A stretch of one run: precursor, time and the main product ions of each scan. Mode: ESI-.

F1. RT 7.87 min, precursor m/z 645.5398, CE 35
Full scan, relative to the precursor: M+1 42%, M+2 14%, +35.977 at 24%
| m/z | rel. int. |
|---|---|
| 637.836 | 74 |
| 599.545 | 92 |
| 421.380 | 77 |
| 382.157 | 65 |
| 372.901 | 70 |
| 315.993 | 79 |
| 304.914 | 82 |
| 304.263 | 67 |
| 174.955 | 100 |
| 114.859 | 78 |

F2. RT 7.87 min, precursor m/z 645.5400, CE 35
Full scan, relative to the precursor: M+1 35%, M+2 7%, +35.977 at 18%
| m/z | rel. int. |
|---|---|
| 583.424 | 100 |
| 551.943 | 86 |
| 267.140 | 93 |
| 96.923 | 83 |

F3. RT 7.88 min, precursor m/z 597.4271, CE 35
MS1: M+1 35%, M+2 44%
| m/z | rel. int. |
|---|---|
| 551.522 | 100 |
| 481.263 | 95 |
| 358.687 | 61 |
| 272.721 | 60 |
| 89.953 | 65 |

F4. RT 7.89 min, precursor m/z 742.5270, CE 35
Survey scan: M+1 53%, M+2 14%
| m/z | rel. int. |
|---|---|
| 525.217 | 10 |
| 427.082 | 12 |
| 419.910 | 11 |
| 417.107 | 11 |
| 399.294 | 9 |
| 281.246 | 10 |
| 279.814 | 9 |
| 158.974 | 100 |
| 115.920 | 48 |
| 100.933 | 66 |

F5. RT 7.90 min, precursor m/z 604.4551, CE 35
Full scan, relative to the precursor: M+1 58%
| m/z | rel. int. |
|---|---|
| 510.169 | 5 |
| 356.279 | 100 |
| 302.270 | 6 |
| 233.181 | 4 |
| 152.004 | 4 |
| 149.177 | 6 |
| 146.828 | 4 |
| 107.049 | 4 |

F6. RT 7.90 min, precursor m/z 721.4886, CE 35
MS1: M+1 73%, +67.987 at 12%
| m/z | rel. int. |
|---|---|
| 721.489 | 14 |
| 445.128 | 7 |
| 286.732 | 5 |
| 222.757 | 6 |
| 149.047 | 100 |
| 134.023 | 14 |
| 110.983 | 5 |

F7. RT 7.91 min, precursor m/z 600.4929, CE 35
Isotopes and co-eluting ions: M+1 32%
| m/z | rel. int. |
|---|---|
| 464.273 | 100 |
| 305.052 | 53 |
| 224.056 | 55 |
| 202.013 | 58 |
| 131.948 | 49 |

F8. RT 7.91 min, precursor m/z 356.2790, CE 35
| m/z | rel. int. |
|---|---|
| 356.279 | 100 |
| 332.128 | 17 |
| 296.318 | 15 |
| 165.856 | 15 |
| 134.854 | 18 |

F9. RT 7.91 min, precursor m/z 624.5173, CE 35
| m/z | rel. int. |
|---|---|
| 612.898 | 40 |
| 579.517 | 100 |
| 447.157 | 38 |
| 385.231 | 40 |
| 293.174 | 79 |
| 236.105 | 41 |
| 221.154 | 52 |
| 154.142 | 40 |
| 114.082 | 39 |
| 106.104 | 50 |

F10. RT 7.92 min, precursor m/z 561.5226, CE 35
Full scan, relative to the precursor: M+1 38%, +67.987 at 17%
| m/z | rel. int. |
|---|---|
| 561.523 | 100 |
| 519.261 | 10 |
| 400.845 | 10 |
| 395.949 | 10 |
| 368.094 | 10 |
| 281.247 | 16 |
| 267.231 | 55 |
| 264.735 | 11 |
| 124.167 | 11 |
| 112.985 | 17 |

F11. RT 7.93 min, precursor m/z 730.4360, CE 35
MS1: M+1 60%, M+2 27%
| m/z | rel. int. |
|---|---|
| 685.438 | 100 |
| 595.387 | 53 |
| 553.341 | 67 |
| 552.336 | 13 |
| 463.290 | 56 |
| 462.288 | 42 |
| 281.249 | 12 |
| 269.249 | 13 |
| 254.221 | 13 |
| 253.218 | 15 |

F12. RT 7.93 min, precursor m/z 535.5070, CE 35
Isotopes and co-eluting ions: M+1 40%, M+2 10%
| m/z | rel. int. |
|---|---|
| 535.507 | 100 |
| 511.926 | 16 |
| 272.149 | 12 |
| 267.232 | 20 |
| 255.232 | 30 |
| 173.925 | 12 |
| 166.196 | 13 |
| 148.808 | 12 |
| 112.875 | 12 |
| 93.995 | 12 |

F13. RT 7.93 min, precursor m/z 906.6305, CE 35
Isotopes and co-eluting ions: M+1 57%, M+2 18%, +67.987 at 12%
| m/z | rel. int. |
|---|---|
| 906.630 | 100 |
| 760.908 | 3 |
| 535.219 | 3 |
| 530.301 | 3 |
| 317.785 | 3 |
| 287.728 | 3 |
| 224.030 | 2 |
| 217.790 | 2 |
| 180.811 | 2 |
| 96.959 | 3 |

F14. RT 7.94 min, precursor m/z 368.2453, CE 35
| m/z | rel. int. |
|---|---|
| 364.981 | 37 |
| 324.091 | 100 |
| 296.096 | 79 |
| 224.075 | 78 |
| 151.113 | 28 |
| 108.935 | 29 |

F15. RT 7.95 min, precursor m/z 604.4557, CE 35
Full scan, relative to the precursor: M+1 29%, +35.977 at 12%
| m/z | rel. int. |
|---|---|
| 573.926 | 4 |
| 483.239 | 4 |
| 431.871 | 4 |
| 418.735 | 4 |
| 356.279 | 100 |
| 322.789 | 4 |
| 203.046 | 3 |
| 123.920 | 3 |
| 112.985 | 5 |
| 104.892 | 4 |

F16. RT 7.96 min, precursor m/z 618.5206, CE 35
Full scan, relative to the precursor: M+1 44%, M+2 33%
| m/z | rel. int. |
|---|---|
| 582.545 | 67 |
| 572.344 | 100 |
| 482.298 | 48 |
| 468.707 | 41 |
| 274.283 | 35 |

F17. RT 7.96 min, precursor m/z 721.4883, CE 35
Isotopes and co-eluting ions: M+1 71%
| m/z | rel. int. |
|---|---|
| 555.263 | 18 |
| 353.132 | 18 |
| 217.142 | 18 |
| 172.179 | 21 |
| 149.047 | 100 |
| 130.831 | 20 |

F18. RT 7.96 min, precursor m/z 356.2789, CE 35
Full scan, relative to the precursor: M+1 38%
| m/z | rel. int. |
|---|---|
| 356.280 | 100 |
| 248.248 | 28 |
| 191.998 | 29 |
| 133.908 | 27 |
| 99.922 | 25 |
| 92.068 | 26 |
| 86.031 | 28 |
| 78.037 | 26 |

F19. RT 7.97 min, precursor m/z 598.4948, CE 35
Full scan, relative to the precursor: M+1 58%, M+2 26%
| m/z | rel. int. |
|---|---|
| 570.278 | 92 |
| 400.789 | 95 |
| 397.445 | 88 |
| 356.199 | 82 |
| 253.935 | 82 |
| 231.987 | 89 |
| 215.822 | 88 |
| 165.996 | 100 |
| 124.848 | 84 |
| 117.868 | 87 |

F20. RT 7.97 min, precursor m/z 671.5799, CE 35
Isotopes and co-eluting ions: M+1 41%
| m/z | rel. int. |
|---|---|
| 520.573 | 77 |
| 512.693 | 75 |
| 467.262 | 100 |
| 373.332 | 71 |
| 282.237 | 68 |
| 174.068 | 70 |
| 89.903 | 80 |

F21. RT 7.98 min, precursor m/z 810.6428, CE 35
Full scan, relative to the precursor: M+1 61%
| m/z | rel. int. |
|---|---|
| 810.643 | 100 |
| 742.536 | 21 |
| 733.852 | 6 |
| 483.095 | 5 |
| 295.262 | 13 |
| 267.231 | 18 |
| 113.024 | 5 |
| 110.001 | 3 |

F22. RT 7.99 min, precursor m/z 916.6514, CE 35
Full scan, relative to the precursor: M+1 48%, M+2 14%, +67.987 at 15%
| m/z | rel. int. |
|---|---|
| 916.650 | 100 |
| 668.074 | 5 |
| 650.282 | 5 |
| 515.800 | 5 |
| 376.377 | 5 |
| 278.865 | 5 |
| 267.021 | 4 |
| 185.207 | 4 |
| 133.112 | 4 |
| 96.960 | 5 |

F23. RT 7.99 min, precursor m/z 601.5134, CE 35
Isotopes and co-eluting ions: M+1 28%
| m/z | rel. int. |
|---|---|
| 564.746 | 99 |
| 431.055 | 100 |
| 394.165 | 95 |
| 293.849 | 92 |
| 223.944 | 86 |
| 199.180 | 96 |
| 182.096 | 88 |

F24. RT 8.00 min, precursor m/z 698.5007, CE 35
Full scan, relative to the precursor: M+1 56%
| m/z | rel. int. |
|---|---|
| 516.115 | 27 |
| 356.235 | 24 |
| 180.113 | 23 |
| 176.058 | 23 |
| 158.976 | 100 |
| 136.906 | 20 |
| 130.862 | 25 |
| 124.155 | 29 |
| 115.921 | 52 |
| 100.934 | 90 |

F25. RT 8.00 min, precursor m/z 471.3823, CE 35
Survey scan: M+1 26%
| m/z | rel. int. |
|---|---|
| 471.382 | 100 |
| 201.091 | 7 |
| 158.018 | 4 |
| 139.006 | 12 |
| 136.098 | 5 |
| 124.060 | 4 |
| 72.903 | 4 |

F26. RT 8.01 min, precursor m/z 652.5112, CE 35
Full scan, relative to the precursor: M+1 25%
| m/z | rel. int. |
|---|---|
| 225.814 | 17 |
| 160.076 | 17 |
| 112.985 | 100 |
| 106.999 | 17 |
| 98.056 | 15 |

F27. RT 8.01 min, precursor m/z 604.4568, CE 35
| m/z | rel. int. |
|---|---|
| 490.391 | 32 |
| 455.785 | 28 |
| 390.197 | 33 |
| 356.279 | 100 |
| 328.234 | 26 |
| 294.731 | 28 |
| 239.244 | 27 |
| 112.985 | 42 |
| 83.109 | 30 |

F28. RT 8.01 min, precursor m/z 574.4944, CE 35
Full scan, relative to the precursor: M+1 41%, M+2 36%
| m/z | rel. int. |
|---|---|
| 574.497 | 100 |
| 528.274 | 64 |
| 476.448 | 46 |
| 434.072 | 49 |
| 351.132 | 45 |
| 286.138 | 47 |
| 182.040 | 44 |
| 174.955 | 54 |
| 139.937 | 53 |

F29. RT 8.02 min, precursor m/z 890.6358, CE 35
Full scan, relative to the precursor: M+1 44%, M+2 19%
| m/z | rel. int. |
|---|---|
| 890.635 | 100 |
| 836.570 | 2 |
| 732.361 | 2 |
| 730.258 | 2 |
| 618.507 | 2 |
| 409.376 | 2 |
| 366.320 | 2 |
| 271.138 | 2 |
| 98.962 | 3 |
| 96.959 | 3 |

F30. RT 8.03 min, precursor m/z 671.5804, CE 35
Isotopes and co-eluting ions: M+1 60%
| m/z | rel. int. |
|---|---|
| 536.926 | 92 |
| 399.998 | 85 |
| 320.033 | 95 |
| 214.958 | 83 |
| 169.137 | 82 |
| 153.038 | 100 |
| 150.079 | 99 |
| 138.954 | 97 |

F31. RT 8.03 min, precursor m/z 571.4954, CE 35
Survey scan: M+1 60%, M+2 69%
| m/z | rel. int. |
|---|---|
| 525.328 | 68 |
| 443.994 | 45 |
| 424.491 | 49 |
| 393.233 | 100 |
| 317.693 | 46 |
| 304.911 | 66 |
| 258.756 | 43 |
| 176.803 | 47 |
| 146.961 | 46 |
| 93.965 | 44 |

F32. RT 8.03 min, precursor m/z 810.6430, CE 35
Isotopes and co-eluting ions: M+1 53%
| m/z | rel. int. |
|---|---|
| 810.642 | 100 |
| 742.538 | 10 |
| 485.341 | 6 |
| 394.423 | 5 |
| 352.182 | 6 |
| 295.262 | 12 |
| 294.073 | 5 |
| 267.232 | 6 |
| 159.165 | 4 |
| 113.024 | 13 |

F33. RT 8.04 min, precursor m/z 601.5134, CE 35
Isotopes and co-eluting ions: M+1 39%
| m/z | rel. int. |
|---|---|
| 556.938 | 89 |
| 456.490 | 100 |
| 375.315 | 83 |
| 370.295 | 73 |
| 259.806 | 83 |
| 193.841 | 75 |
| 172.929 | 72 |
| 124.101 | 92 |
| 90.047 | 83 |
| 76.056 | 81 |

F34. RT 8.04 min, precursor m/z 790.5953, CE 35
| m/z | rel. int. |
|---|---|
| 744.398 | 100 |
| 730.573 | 50 |
| 617.542 | 25 |
| 385.308 | 22 |
| 214.919 | 26 |
| 186.009 | 18 |
| 154.936 | 17 |
| 149.035 | 20 |
| 116.018 | 15 |

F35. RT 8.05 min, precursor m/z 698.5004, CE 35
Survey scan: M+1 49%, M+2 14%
| m/z | rel. int. |
|---|---|
| 561.152 | 10 |
| 550.523 | 9 |
| 459.055 | 10 |
| 359.176 | 10 |
| 210.005 | 7 |
| 198.241 | 8 |
| 176.062 | 8 |
| 158.976 | 100 |
| 115.921 | 48 |
| 100.934 | 70 |

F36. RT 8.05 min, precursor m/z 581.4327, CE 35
| m/z | rel. int. |
|---|---|
| 535.515 | 100 |
| 453.327 | 46 |
| 424.361 | 58 |
| 263.917 | 48 |
| 225.946 | 51 |
| 202.155 | 45 |
| 150.065 | 52 |
| 129.089 | 40 |
| 124.068 | 56 |
| 74.953 | 46 |

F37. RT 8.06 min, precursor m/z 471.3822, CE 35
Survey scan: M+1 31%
| m/z | rel. int. |
|---|---|
| 471.382 | 100 |
| 383.382 | 10 |
| 382.870 | 12 |
| 377.908 | 10 |
| 198.768 | 11 |
| 143.183 | 9 |
| 139.006 | 30 |
| 124.101 | 11 |
| 96.959 | 12 |
| 77.918 | 9 |

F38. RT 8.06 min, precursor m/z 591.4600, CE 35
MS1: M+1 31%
| m/z | rel. int. |
|---|---|
| 583.015 | 88 |
| 484.724 | 100 |
| 411.385 | 91 |
| 349.983 | 93 |
| 304.913 | 99 |
| 244.249 | 98 |
| 242.093 | 90 |
| 225.841 | 96 |
| 138.909 | 80 |
| 138.074 | 93 |

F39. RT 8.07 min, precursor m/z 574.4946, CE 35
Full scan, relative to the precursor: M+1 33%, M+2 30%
| m/z | rel. int. |
|---|---|
| 426.402 | 15 |
| 397.381 | 14 |
| 344.589 | 13 |
| 302.732 | 18 |
| 173.410 | 100 |
| 173.400 | 43 |
| 139.222 | 15 |
| 124.259 | 13 |
| 116.211 | 13 |
| 93.414 | 14 |

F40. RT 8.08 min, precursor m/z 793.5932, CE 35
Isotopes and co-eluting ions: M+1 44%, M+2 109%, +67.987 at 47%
| m/z | rel. int. |
|---|---|
| 793.593 | 84 |
| 775.403 | 15 |
| 747.588 | 100 |
| 725.606 | 91 |
| 595.194 | 13 |
| 412.363 | 14 |
| 279.231 | 22 |
| 107.882 | 8 |
| 100.138 | 7 |

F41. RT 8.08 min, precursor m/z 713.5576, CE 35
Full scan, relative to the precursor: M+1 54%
| m/z | rel. int. |
|---|---|
| 713.563 | 100 |
| 667.410 | 13 |
| 577.359 | 13 |
| 535.314 | 14 |
| 385.935 | 8 |
| 372.900 | 8 |
| 314.946 | 9 |
| 174.956 | 8 |
| 140.012 | 27 |
| 107.113 | 8 |

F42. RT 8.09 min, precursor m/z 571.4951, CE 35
| m/z | rel. int. |
|---|---|
| 544.984 | 86 |
| 541.530 | 93 |
| 481.297 | 86 |
| 291.729 | 75 |
| 124.051 | 100 |
| 98.994 | 91 |
| 80.983 | 85 |

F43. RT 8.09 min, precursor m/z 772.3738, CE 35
| m/z | rel. int. |
|---|---|
| 726.609 | 73 |
| 726.478 | 51 |
| 725.605 | 8 |
| 654.590 | 7 |
| 594.381 | 100 |
| 462.284 | 61 |
| 375.239 | 7 |
| 158.975 | 11 |
| 115.920 | 7 |
| 100.933 | 9 |

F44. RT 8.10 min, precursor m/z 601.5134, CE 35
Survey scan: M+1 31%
| m/z | rel. int. |
|---|---|
| 465.270 | 97 |
| 353.197 | 100 |
| 196.021 | 81 |
| 128.031 | 93 |

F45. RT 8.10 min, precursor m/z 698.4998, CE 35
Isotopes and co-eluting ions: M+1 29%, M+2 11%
| m/z | rel. int. |
|---|---|
| 613.622 | 28 |
| 535.833 | 27 |
| 386.149 | 30 |
| 287.173 | 27 |
| 252.204 | 27 |
| 251.202 | 77 |
| 168.040 | 27 |
| 158.975 | 75 |
| 115.921 | 53 |
| 100.934 | 100 |

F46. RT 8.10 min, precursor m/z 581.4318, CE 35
| m/z | rel. int. |
|---|---|
| 535.514 | 100 |
| 498.679 | 73 |
| 472.794 | 68 |
| 390.377 | 63 |
| 353.251 | 62 |
| 315.934 | 68 |
| 234.811 | 70 |
| 104.953 | 79 |

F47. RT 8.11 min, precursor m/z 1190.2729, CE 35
| m/z | rel. int. |
|---|---|
| 1107.042 | 89 |
| 646.177 | 86 |
| 588.939 | 95 |
| 283.079 | 83 |
| 197.239 | 100 |
| 194.970 | 67 |
| 194.944 | 66 |
| 144.896 | 59 |
| 117.859 | 63 |

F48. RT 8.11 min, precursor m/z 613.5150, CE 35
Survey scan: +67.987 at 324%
| m/z | rel. int. |
|---|---|
| 352.141 | 100 |
| 151.095 | 79 |
| 147.149 | 93 |
| 145.909 | 89 |
| 76.906 | 81 |

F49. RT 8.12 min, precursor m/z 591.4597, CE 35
| m/z | rel. int. |
|---|---|
| 589.353 | 88 |
| 468.777 | 87 |
| 465.207 | 78 |
| 375.178 | 100 |
| 164.946 | 76 |
| 112.985 | 72 |

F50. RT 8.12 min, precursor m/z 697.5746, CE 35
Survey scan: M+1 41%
| m/z | rel. int. |
|---|---|
| 697.575 | 100 |
| 577.130 | 4 |
| 498.221 | 4 |
| 378.962 | 4 |
| 309.834 | 4 |
| 259.285 | 4 |
| 251.200 | 71 |
| 218.827 | 4 |
| 144.167 | 4 |
| 132.942 | 5 |

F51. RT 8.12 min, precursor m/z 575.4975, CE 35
| m/z | rel. int. |
|---|---|
| 440.382 | 92 |
| 279.317 | 87 |
| 140.987 | 100 |
| 107.069 | 92 |

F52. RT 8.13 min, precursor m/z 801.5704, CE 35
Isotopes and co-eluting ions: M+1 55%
| m/z | rel. int. |
|---|---|
| 710.320 | 62 |
| 539.999 | 55 |
| 508.815 | 60 |
| 399.225 | 57 |
| 255.231 | 100 |
| 208.854 | 41 |
| 201.104 | 41 |
| 197.157 | 49 |
| 175.200 | 44 |
| 148.011 | 44 |

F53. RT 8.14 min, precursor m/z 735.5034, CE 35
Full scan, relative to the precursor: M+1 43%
| m/z | rel. int. |
|---|---|
| 735.504 | 20 |
| 456.274 | 12 |
| 452.448 | 10 |
| 440.371 | 10 |
| 215.177 | 10 |
| 210.802 | 9 |
| 176.913 | 8 |
| 149.046 | 100 |
| 133.830 | 7 |
| 129.871 | 8 |

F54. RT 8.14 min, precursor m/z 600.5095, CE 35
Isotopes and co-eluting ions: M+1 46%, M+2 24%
| m/z | rel. int. |
|---|---|
| 318.821 | 98 |
| 225.271 | 92 |
| 206.844 | 98 |
| 142.009 | 96 |
| 141.906 | 88 |
| 135.084 | 100 |
| 109.122 | 94 |

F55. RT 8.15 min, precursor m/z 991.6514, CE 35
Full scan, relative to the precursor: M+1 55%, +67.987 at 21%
| m/z | rel. int. |
|---|---|
| 981.437 | 25 |
| 635.359 | 26 |
| 606.939 | 24 |
| 379.123 | 24 |
| 315.066 | 23 |
| 309.278 | 100 |
| 255.232 | 64 |
| 233.757 | 19 |
| 129.121 | 15 |
| 124.142 | 16 |

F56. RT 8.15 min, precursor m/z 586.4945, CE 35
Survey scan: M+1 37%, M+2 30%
| m/z | rel. int. |
|---|---|
| 552.567 | 100 |
| 364.200 | 81 |
| 340.757 | 79 |
| 335.853 | 85 |
| 260.883 | 72 |
| 237.134 | 87 |
| 208.860 | 78 |
| 158.972 | 80 |
| 120.070 | 72 |
| 101.940 | 72 |

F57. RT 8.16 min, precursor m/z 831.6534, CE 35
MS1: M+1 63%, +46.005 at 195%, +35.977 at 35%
| m/z | rel. int. |
|---|---|
| 588.946 | 34 |
| 537.386 | 44 |
| 512.806 | 30 |
| 454.953 | 30 |
| 395.803 | 33 |
| 340.655 | 35 |
| 310.162 | 31 |
| 224.759 | 35 |
| 168.170 | 29 |
| 112.985 | 100 |

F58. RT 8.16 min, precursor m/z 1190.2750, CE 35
| m/z | rel. int. |
|---|---|
| 907.108 | 79 |
| 658.089 | 100 |
| 579.583 | 86 |
| 500.319 | 84 |
| 452.364 | 90 |
| 337.419 | 87 |
| 248.952 | 75 |
| 126.877 | 57 |
| 115.077 | 53 |

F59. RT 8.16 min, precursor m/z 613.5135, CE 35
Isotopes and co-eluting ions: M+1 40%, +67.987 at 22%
| m/z | rel. int. |
|---|---|
| 339.520 | 8 |
| 256.547 | 7 |
| 211.336 | 8 |
| 173.406 | 100 |
| 122.444 | 7 |
| 110.994 | 8 |
| 97.334 | 7 |
| 84.953 | 8 |

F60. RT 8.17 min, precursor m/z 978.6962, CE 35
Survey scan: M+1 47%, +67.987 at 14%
| m/z | rel. int. |
|---|---|
| 978.696 | 100 |
| 816.645 | 16 |
| 588.437 | 9 |
| 440.872 | 5 |
| 245.167 | 5 |
| 203.888 | 6 |
| 138.884 | 4 |
| 124.054 | 4 |

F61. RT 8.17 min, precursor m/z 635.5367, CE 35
| m/z | rel. int. |
|---|---|
| 233.189 | 100 |
| 216.010 | 85 |
| 128.839 | 74 |
| 119.843 | 90 |

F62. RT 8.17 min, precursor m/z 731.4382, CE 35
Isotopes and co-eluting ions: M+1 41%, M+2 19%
| m/z | rel. int. |
|---|---|
| 685.438 | 100 |
| 595.389 | 56 |
| 553.341 | 66 |
| 552.337 | 14 |
| 463.290 | 60 |
| 462.288 | 32 |
| 296.268 | 22 |
| 295.265 | 30 |
| 256.237 | 14 |
| 255.233 | 16 |

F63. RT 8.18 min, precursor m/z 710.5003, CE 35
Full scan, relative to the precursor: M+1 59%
| m/z | rel. int. |
|---|---|
| 683.172 | 14 |
| 637.791 | 17 |
| 352.834 | 16 |
| 307.204 | 14 |
| 158.976 | 100 |
| 119.918 | 14 |
| 115.921 | 58 |
| 112.985 | 19 |
| 100.934 | 73 |
| 87.033 | 14 |

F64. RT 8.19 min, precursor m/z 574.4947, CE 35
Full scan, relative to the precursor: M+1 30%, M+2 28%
| m/z | rel. int. |
|---|---|
| 574.495 | 100 |
| 528.275 | 39 |
| 479.676 | 40 |
| 455.436 | 42 |
| 299.893 | 40 |
| 166.923 | 37 |
| 139.083 | 38 |
| 138.037 | 45 |
| 131.054 | 36 |
| 94.896 | 40 |

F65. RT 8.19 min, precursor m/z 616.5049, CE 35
| m/z | rel. int. |
|---|---|
| 616.505 | 5 |
| 580.527 | 6 |
| 570.345 | 76 |
| 554.311 | 6 |
| 480.295 | 100 |
| 462.283 | 11 |
| 407.879 | 4 |
| 375.238 | 15 |
| 342.272 | 4 |
| 153.843 | 4 |

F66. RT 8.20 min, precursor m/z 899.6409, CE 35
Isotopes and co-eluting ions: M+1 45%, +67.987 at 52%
| m/z | rel. int. |
|---|---|
| 870.965 | 100 |
| 761.914 | 100 |
| 587.461 | 97 |
| 509.257 | 100 |
| 497.664 | 92 |
| 426.785 | 83 |
| 400.654 | 97 |
| 173.029 | 77 |
| 140.999 | 65 |
| 112.985 | 99 |

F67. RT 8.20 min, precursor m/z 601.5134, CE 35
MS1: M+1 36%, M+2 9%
| m/z | rel. int. |
|---|---|
| 544.951 | 100 |
| 465.271 | 94 |
| 411.015 | 90 |
| 386.069 | 88 |

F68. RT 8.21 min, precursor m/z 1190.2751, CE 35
| m/z | rel. int. |
|---|---|
| 791.776 | 84 |
| 786.523 | 81 |
| 760.002 | 100 |
| 624.155 | 82 |
| 549.892 | 81 |
| 533.572 | 77 |
| 296.701 | 90 |
| 212.133 | 66 |
| 185.200 | 63 |
| 180.813 | 61 |

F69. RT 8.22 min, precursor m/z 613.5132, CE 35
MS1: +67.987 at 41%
| m/z | rel. int. |
|---|---|
| 295.125 | 100 |
| 275.006 | 88 |
| 146.093 | 88 |
| 86.075 | 94 |

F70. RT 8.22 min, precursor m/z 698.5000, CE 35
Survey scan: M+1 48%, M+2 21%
| m/z | rel. int. |
|---|---|
| 486.194 | 9 |
| 413.765 | 9 |
| 355.820 | 8 |
| 270.000 | 9 |
| 264.969 | 9 |
| 158.976 | 100 |
| 115.921 | 50 |
| 100.934 | 98 |

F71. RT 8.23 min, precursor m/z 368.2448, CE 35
| m/z | rel. int. |
|---|---|
| 324.092 | 100 |
| 296.097 | 63 |
| 280.101 | 24 |
| 224.076 | 40 |
| 199.045 | 28 |
| 179.216 | 19 |
| 165.903 | 19 |
| 156.998 | 39 |
| 75.917 | 20 |
| 72.046 | 21 |

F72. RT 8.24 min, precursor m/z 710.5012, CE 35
| m/z | rel. int. |
|---|---|
| 701.549 | 55 |
| 500.030 | 57 |
| 229.213 | 50 |
| 158.975 | 100 |
| 112.986 | 64 |
| 92.066 | 56 |

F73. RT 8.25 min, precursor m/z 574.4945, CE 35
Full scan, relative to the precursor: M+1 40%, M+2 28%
| m/z | rel. int. |
|---|---|
| 528.275 | 100 |
| 442.258 | 86 |
| 309.840 | 75 |
| 220.779 | 80 |
| 208.251 | 73 |
| 119.061 | 72 |

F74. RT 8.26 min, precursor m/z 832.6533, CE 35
| m/z | rel. int. |
|---|---|
| 790.456 | 5 |
| 786.444 | 21 |
| 772.583 | 100 |
| 654.350 | 5 |
| 460.058 | 4 |
| 397.688 | 5 |
| 384.282 | 4 |
| 295.262 | 5 |
| 283.263 | 66 |
| 281.247 | 65 |

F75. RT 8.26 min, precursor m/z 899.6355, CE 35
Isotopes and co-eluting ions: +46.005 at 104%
| m/z | rel. int. |
|---|---|
| 574.539 | 100 |
| 544.093 | 82 |
| 493.351 | 71 |
| 456.011 | 74 |
| 187.144 | 65 |
| 107.850 | 44 |
| 94.024 | 35 |

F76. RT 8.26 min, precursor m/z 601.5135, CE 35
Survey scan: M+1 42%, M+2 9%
| m/z | rel. int. |
|---|---|
| 553.651 | 84 |
| 551.447 | 88 |
| 357.396 | 100 |
| 335.861 | 83 |
| 255.173 | 85 |
| 174.049 | 81 |
| 140.945 | 86 |

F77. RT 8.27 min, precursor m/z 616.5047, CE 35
| m/z | rel. int. |
|---|---|
| 616.505 | 6 |
| 570.344 | 56 |
| 554.313 | 6 |
| 480.295 | 100 |
| 462.284 | 11 |
| 462.138 | 3 |
| 406.249 | 3 |
| 375.237 | 12 |
| 167.840 | 3 |
| 127.095 | 3 |

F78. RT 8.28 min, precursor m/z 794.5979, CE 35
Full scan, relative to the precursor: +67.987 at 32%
| m/z | rel. int. |
|---|---|
| 794.595 | 59 |
| 748.592 | 100 |
| 653.425 | 24 |
| 543.143 | 24 |
| 426.676 | 24 |
| 237.912 | 21 |
| 132.887 | 17 |
| 98.873 | 13 |

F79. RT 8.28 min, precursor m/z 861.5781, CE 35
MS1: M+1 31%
| m/z | rel. int. |
|---|---|
| 815.648 | 27 |
| 801.646 | 100 |
| 793.588 | 35 |
| 747.590 | 48 |
| 711.101 | 23 |
| 271.941 | 20 |
| 247.738 | 17 |
| 176.124 | 16 |
| 172.098 | 17 |
| 161.157 | 15 |

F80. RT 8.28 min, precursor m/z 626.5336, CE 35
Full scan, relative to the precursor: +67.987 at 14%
| m/z | rel. int. |
|---|---|
| 580.529 | 100 |
| 532.508 | 5 |
| 475.800 | 5 |
| 380.352 | 6 |
| 378.753 | 4 |
| 309.315 | 8 |
| 302.144 | 4 |
| 208.884 | 4 |
| 112.857 | 4 |
| 108.141 | 5 |

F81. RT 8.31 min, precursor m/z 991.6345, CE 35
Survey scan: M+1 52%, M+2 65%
| m/z | rel. int. |
|---|---|
| 699.263 | 84 |
| 621.232 | 86 |
| 545.111 | 100 |
| 536.152 | 83 |
| 328.155 | 94 |
| 319.285 | 92 |
| 295.869 | 86 |
| 295.143 | 86 |
| 218.020 | 87 |
| 194.879 | 82 |

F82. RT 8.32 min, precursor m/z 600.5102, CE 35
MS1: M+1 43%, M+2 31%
| m/z | rel. int. |
|---|---|
| 554.367 | 64 |
| 507.820 | 60 |
| 464.276 | 100 |
| 411.754 | 50 |
| 397.728 | 52 |
| 386.879 | 51 |
| 169.202 | 48 |
| 139.988 | 45 |

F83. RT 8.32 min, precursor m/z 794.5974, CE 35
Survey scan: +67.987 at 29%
| m/z | rel. int. |
|---|---|
| 794.597 | 61 |
| 748.591 | 100 |
| 726.611 | 51 |
| 658.949 | 17 |
| 556.431 | 17 |
| 408.786 | 18 |
| 408.041 | 17 |
| 365.779 | 18 |
| 268.827 | 18 |
| 216.748 | 17 |

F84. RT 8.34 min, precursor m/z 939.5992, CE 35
| m/z | rel. int. |
|---|---|
| 453.964 | 80 |
| 437.890 | 100 |
| 380.393 | 94 |
| 353.103 | 91 |
| 343.181 | 91 |
| 332.661 | 79 |
| 313.897 | 85 |
| 250.053 | 88 |
| 159.176 | 71 |
| 142.968 | 74 |

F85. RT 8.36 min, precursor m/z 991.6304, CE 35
| m/z | rel. int. |
|---|---|
| 957.671 | 92 |
| 809.559 | 100 |
| 750.614 | 80 |
| 662.211 | 83 |
| 604.378 | 85 |
| 525.844 | 83 |
| 521.539 | 93 |
| 390.480 | 81 |
| 372.691 | 100 |
| 194.116 | 81 |

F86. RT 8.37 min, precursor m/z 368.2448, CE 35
| m/z | rel. int. |
|---|---|
| 324.091 | 100 |
| 299.219 | 19 |
| 296.097 | 39 |
| 224.076 | 62 |
| 181.889 | 22 |
| 68.921 | 21 |

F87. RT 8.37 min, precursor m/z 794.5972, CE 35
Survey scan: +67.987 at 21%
| m/z | rel. int. |
|---|---|
| 794.596 | 53 |
| 760.516 | 12 |
| 748.591 | 100 |
| 726.609 | 27 |
| 450.815 | 13 |
| 190.927 | 11 |
| 170.914 | 10 |
| 127.831 | 8 |

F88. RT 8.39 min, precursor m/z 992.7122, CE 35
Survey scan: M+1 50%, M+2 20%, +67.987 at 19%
| m/z | rel. int. |
|---|---|
| 992.712 | 100 |
| 967.208 | 2 |
| 920.010 | 2 |
| 830.660 | 17 |
| 602.452 | 11 |
| 584.444 | 2 |
| 536.518 | 2 |
| 373.435 | 2 |
| 259.021 | 2 |
| 176.864 | 2 |

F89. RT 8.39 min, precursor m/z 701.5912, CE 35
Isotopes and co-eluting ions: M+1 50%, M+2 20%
| m/z | rel. int. |
|---|---|
| 655.339 | 62 |
| 612.973 | 39 |
| 450.441 | 100 |
| 418.854 | 36 |
| 314.375 | 36 |
| 229.264 | 38 |
| 210.950 | 30 |
| 122.955 | 34 |
| 104.121 | 32 |
| 84.062 | 33 |

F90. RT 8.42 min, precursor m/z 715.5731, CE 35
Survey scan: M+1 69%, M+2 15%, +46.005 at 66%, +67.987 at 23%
| m/z | rel. int. |
|---|---|
| 715.578 | 100 |
| 693.728 | 7 |
| 644.462 | 7 |
| 567.989 | 7 |
| 525.889 | 6 |
| 257.805 | 6 |
| 150.898 | 6 |
| 140.012 | 21 |
| 118.842 | 6 |
| 84.955 | 6 |

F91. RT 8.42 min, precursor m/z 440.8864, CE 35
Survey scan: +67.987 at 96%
| m/z | rel. int. |
|---|---|
| 430.838 | 10 |
| 406.061 | 10 |
| 372.237 | 9 |
| 304.913 | 69 |
| 290.875 | 10 |
| 175.178 | 9 |
| 174.955 | 100 |
| 146.960 | 38 |
| 79.949 | 10 |
| 76.998 | 9 |

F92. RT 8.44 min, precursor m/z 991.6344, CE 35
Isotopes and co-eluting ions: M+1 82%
| m/z | rel. int. |
|---|---|
| 788.571 | 100 |
| 486.302 | 85 |
| 351.319 | 91 |
| 317.112 | 97 |
| 249.972 | 86 |
| 207.949 | 71 |
| 201.181 | 75 |
| 196.110 | 89 |
| 126.017 | 58 |
| 100.933 | 52 |

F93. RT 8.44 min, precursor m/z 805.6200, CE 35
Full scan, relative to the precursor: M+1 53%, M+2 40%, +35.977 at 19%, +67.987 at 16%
| m/z | rel. int. |
|---|---|
| 761.607 | 100 |
| 761.421 | 12 |
| 739.622 | 8 |
| 717.575 | 9 |
| 689.582 | 8 |
| 629.520 | 63 |
| 628.520 | 24 |
| 627.518 | 13 |
| 550.103 | 4 |
| 451.282 | 5 |

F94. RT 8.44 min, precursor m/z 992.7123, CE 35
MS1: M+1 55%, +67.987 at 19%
| m/z | rel. int. |
|---|---|
| 992.712 | 100 |
| 830.660 | 30 |
| 768.480 | 6 |
| 602.454 | 17 |
| 517.748 | 7 |
| 324.250 | 6 |
| 271.981 | 6 |
| 195.815 | 5 |
| 162.213 | 7 |
| 146.996 | 5 |

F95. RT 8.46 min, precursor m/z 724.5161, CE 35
| m/z | rel. int. |
|---|---|
| 591.829 | 67 |
| 557.349 | 88 |
| 503.770 | 66 |
| 444.753 | 66 |
| 277.247 | 73 |
| 253.063 | 70 |
| 230.109 | 65 |
| 214.931 | 67 |
| 158.976 | 100 |
| 116.105 | 68 |

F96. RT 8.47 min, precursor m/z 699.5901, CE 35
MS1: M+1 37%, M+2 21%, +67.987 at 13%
| m/z | rel. int. |
|---|---|
| 699.596 | 100 |
| 627.576 | 5 |
| 516.554 | 5 |
| 406.653 | 5 |
| 253.217 | 12 |

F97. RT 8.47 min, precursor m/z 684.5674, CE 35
| m/z | rel. int. |
|---|---|
| 684.564 | 6 |
| 638.416 | 51 |
| 506.320 | 100 |
| 505.318 | 28 |
| 488.308 | 4 |
| 462.284 | 5 |
| 381.739 | 4 |
| 353.133 | 4 |
| 244.891 | 4 |
| 112.985 | 8 |

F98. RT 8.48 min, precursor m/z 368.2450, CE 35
| m/z | rel. int. |
|---|---|
| 330.724 | 21 |
| 324.091 | 100 |
| 296.097 | 57 |
| 268.066 | 25 |
| 262.757 | 17 |
| 224.076 | 49 |
| 199.045 | 26 |
| 193.853 | 19 |
| 178.891 | 18 |

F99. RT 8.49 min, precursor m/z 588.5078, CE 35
| m/z | rel. int. |
|---|---|
| 575.329 | 7 |
| 542.533 | 11 |
| 542.493 | 100 |
| 533.687 | 9 |
| 400.187 | 7 |
| 248.961 | 13 |
| 248.899 | 9 |
| 247.875 | 7 |
| 112.985 | 23 |
| 74.997 | 7 |

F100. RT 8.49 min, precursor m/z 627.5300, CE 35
| m/z | rel. int. |
|---|---|
| 573.239 | 95 |
| 284.233 | 89 |
| 242.263 | 100 |
| 153.019 | 86 |
| 78.084 | 77 |

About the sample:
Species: Homo sapiens
Mass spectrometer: Obitrap ID-X Tribrid
Run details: decomposition stage: Skeletonised; material: tibial bone; time: 219 days post-mortem; clinical group: deceased body donor; method: HILIC, negative ESI, metabolomics
Data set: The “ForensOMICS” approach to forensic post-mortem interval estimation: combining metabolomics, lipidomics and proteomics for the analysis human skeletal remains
